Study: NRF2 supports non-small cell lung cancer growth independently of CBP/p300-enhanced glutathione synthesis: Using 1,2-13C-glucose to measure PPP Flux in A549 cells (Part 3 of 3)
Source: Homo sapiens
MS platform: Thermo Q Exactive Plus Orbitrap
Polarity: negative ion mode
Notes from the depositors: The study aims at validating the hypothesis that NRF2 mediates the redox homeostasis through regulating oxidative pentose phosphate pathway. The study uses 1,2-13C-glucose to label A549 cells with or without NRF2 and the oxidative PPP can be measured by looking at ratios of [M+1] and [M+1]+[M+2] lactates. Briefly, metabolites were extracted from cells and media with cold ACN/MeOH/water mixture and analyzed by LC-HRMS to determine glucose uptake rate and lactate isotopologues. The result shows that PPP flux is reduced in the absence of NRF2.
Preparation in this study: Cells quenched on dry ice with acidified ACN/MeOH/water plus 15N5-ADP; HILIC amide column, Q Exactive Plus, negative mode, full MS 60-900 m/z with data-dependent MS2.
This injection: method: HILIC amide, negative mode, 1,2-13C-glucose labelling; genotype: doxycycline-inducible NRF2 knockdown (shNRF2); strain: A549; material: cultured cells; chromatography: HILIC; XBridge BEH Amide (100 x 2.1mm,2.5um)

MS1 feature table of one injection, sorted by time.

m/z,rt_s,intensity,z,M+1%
79.450,255,9.5e5,-,-
65.013,255,9.2e5,-,-
222.913,255,6.7e5,-,-
277.995,255,5.6e5,-,-
387.267,255,5.0e5,-,-
469.350,255,3.8e5,-,-
784.030,255,3.2e5,-,-
305.009,255,1.8e6,-,-
194.988,255,1.4e6,-,-
468.705,255,6.4e5,-,-
344.980,255,4.4e5,-,-
294.983,255,4.1e5,-,-
386.783,256,1.1e6,-,-
280.979,256,6.2e5,-,-
362.045,256,5.6e5,-,-
95.980,256,5.4e5,-,-
158.938,256,5.0e5,-,-
155.031,256,4.8e5,-,-
140.963,256,4.8e6,-,-
305.038,256,1.0e6,-,-
524.004,256,6.0e5,-,-
402.037,256,4.1e6,-,-
320.034,256,3.6e6,-,-
744.066,256,3.2e6,1,23
484.040,256,3.1e6,-,-
566.043,256,2.5e6,-,-
445.079,256,2.1e6,-,-
458.063,256,2.1e6,1,24
527.082,256,1.6e6,-,-
648.047,256,1.6e6,-,-
540.066,256,1.4e6,-,-
730.050,256,1.3e6,-,-
198.038,256,1.0e6,-,-
241.080,256,9.8e5,-,-
223.031,256,7.7e5,-,-
281.073,256,7.5e5,-,-
609.086,256,7.4e5,-,-
691.089,256,6.9e5,-,-
64.452,256,5.8e5,-,-
288.008,256,3.8e5,-,-
280.042,256,3.6e5,-,-
199.069,257,4.7e6,1,9
90.046,257,2.9e6,-,-
294.058,257,2.2e6,-,-
376.060,257,2.1e6,1,15
363.077,257,1.7e6,-,-
210.007,257,1.2e6,-,-
238.031,257,1.2e6,-,-
687.008,257,1.0e6,-,-
554.040,257,9.5e5,-,-
215.064,257,3.6e5,-,-
550.619,257,3.5e5,-,-
119.034,257,4.4e5,-,-
634.994,257,3.8e5,-,-
89.042,257,1.5e6,-,-
241.092,257,9.2e5,-,-
306.018,257,5.6e5,-,-
786.083,258,6.1e5,-,-
376.072,258,4.7e6,-,-
458.076,258,4.2e6,-,-
294.069,258,3.4e6,-,-
444.059,258,7.8e5,-,-
127.046,258,6.3e5,-,-
130.061,258,2.5e6,-,-
704.083,258,1.1e6,-,-
223.127,258,7.2e5,-,-
362.056,258,6.7e5,-,-
126.955,258,4.2e5,-,-
540.080,258,2.3e6,1,26
141.025,258,1.9e6,-,-
783.027,258,1.5e6,-,-
198.049,258,1.4e6,-,-
305.195,258,1.3e6,-,-
468.995,258,1.3e6,-,-
387.272,258,1.2e6,-,-
61.338,258,8.6e5,-,-
386.993,258,8.3e5,-,-
621.025,258,8.1e5,-,-
469.356,258,7.0e5,-,-
703.028,258,5.5e5,-,-
524.004,258,5.1e5,-,-
70.450,259,5.9e5,-,-
456.017,259,4.8e6,-,-
442.002,259,5.3e5,-,-
551.449,259,5.0e5,-,-
144.023,259,3.9e5,-,-
540.065,259,8.3e5,-,-
141.008,259,2.8e6,-,-
116.971,260,3.2e6,-,-
362.982,260,1.7e6,-,-
444.985,260,1.1e6,-,-
118.968,260,9.8e5,-,-
61.338,260,9.2e5,-,-
526.988,260,8.2e5,-,-
70.337,260,7.6e5,-,-
68.781,260,6.6e5,-,-
137.759,260,4.2e5,-,-
70.338,260,2.9e6,-,-
293.012,260,9.2e5,-,-
96.757,260,8.3e5,-,-
76.256,260,8.2e5,-,-
288.008,260,5.1e5,-,-
283.264,260,4.2e5,-,-
702.027,260,1.6e6,-,-
61.226,260,1.5e6,-,-
386.781,260,1.3e6,-,-
141.003,260,1.1e6,-,-
166.995,260,1.0e6,-,-
468.702,260,7.8e5,-,-
550.615,260,5.1e5,-,-
413.005,260,3.6e5,-,-
457.019,260,1.5e6,-,-
331.002,260,8.0e5,-,-
370.011,260,5.0e5,-,-
717.044,261,2.0e6,-,-
195.050,261,1.6e6,-,-
472.037,261,8.0e5,-,-
82.002,261,7.9e5,-,-
538.020,261,4.0e6,-,-
141.029,261,8.0e5,-,-
514.051,261,5.0e5,-,-
70.450,261,4.9e5,-,-
620.024,261,2.5e6,-,-
692.073,261,9.9e5,-,-
799.048,261,6.4e5,-,-
117.258,261,5.6e5,-,-
865.029,261,4.6e5,-,-
68.780,261,3.2e5,-,-
364.060,262,5.1e6,1,13
186.038,262,2.6e6,-,-
350.045,262,7.1e5,-,-
446.063,262,4.7e6,1,19
282.057,262,4.5e6,-,-
528.067,262,2.6e6,1,19
259.091,262,2.3e6,-,-
610.069,262,2.1e6,-,-
432.047,262,6.8e5,-,-
375.015,262,1.4e6,-,-
95.980,262,5.0e5,-,-
144.023,262,4.5e5,-,-
249.976,262,3.6e5,-,-
452.015,262,3.1e5,-,-
305.041,263,1.8e6,-,-
117.018,263,6.8e5,-,-
141.023,263,2.6e6,-,-
143.023,263,6.3e5,-,-
387.060,263,7.1e5,-,-
179.055,263,5.1e5,-,-
442.002,263,4.5e5,-,-
288.008,263,4.2e5,-,-
305.009,263,1.5e6,-,-
539.022,264,1.1e6,-,-
469.358,264,6.5e5,-,-
127.046,264,6.1e5,-,-
341.109,264,8.2e5,-,-
662.063,264,1.8e6,-,-
744.066,264,1.1e6,-,-
305.196,264,1.3e6,-,-
223.127,264,7.9e5,-,-
454.997,264,5.1e5,-,-
498.056,265,3.9e6,-,-
580.059,265,2.8e6,1,17
252.046,265,2.6e6,-,-
225.024,265,1.9e6,-,-
387.273,265,1.2e6,-,-
306.019,265,1.1e6,-,-
812.053,265,8.0e5,-,-
171.038,265,5.9e5,-,-
215.064,265,5.6e5,-,-
62.895,265,3.8e5,-,-
648.047,265,4.7e6,1,25
730.051,265,2.4e6,1,29
142.011,265,1.9e6,-,-
291.016,265,5.4e5,-,-
101.023,265,3.2e5,-,-
95.980,265,5.5e5,-,-
142.074,265,3.3e5,-,-
798.046,266,1.5e6,-,-
387.047,266,1.1e6,-,-
197.057,266,7.3e5,-,-
636.043,266,5.6e5,-,-
73.028,266,3.8e5,-,-
61.227,266,5.0e6,-,-
70.338,266,2.6e6,-,-
430.068,266,2.0e6,-,-
512.071,266,1.6e6,-,-
594.075,266,1.1e6,-,-
79.450,266,1.1e6,-,-
551.055,266,5.6e5,-,-
288.008,266,4.1e5,-,-
266.062,266,1.1e6,-,-
283.264,266,4.1e5,-,-
184.058,267,3.4e6,-,-
102.055,267,2.3e6,-,-
687.008,267,7.6e5,-,-
468.701,267,6.5e5,-,-
359.999,267,3.9e5,-,-
348.065,267,1.4e6,-,-
386.780,267,1.1e6,-,-
308.031,267,6.6e5,-,-
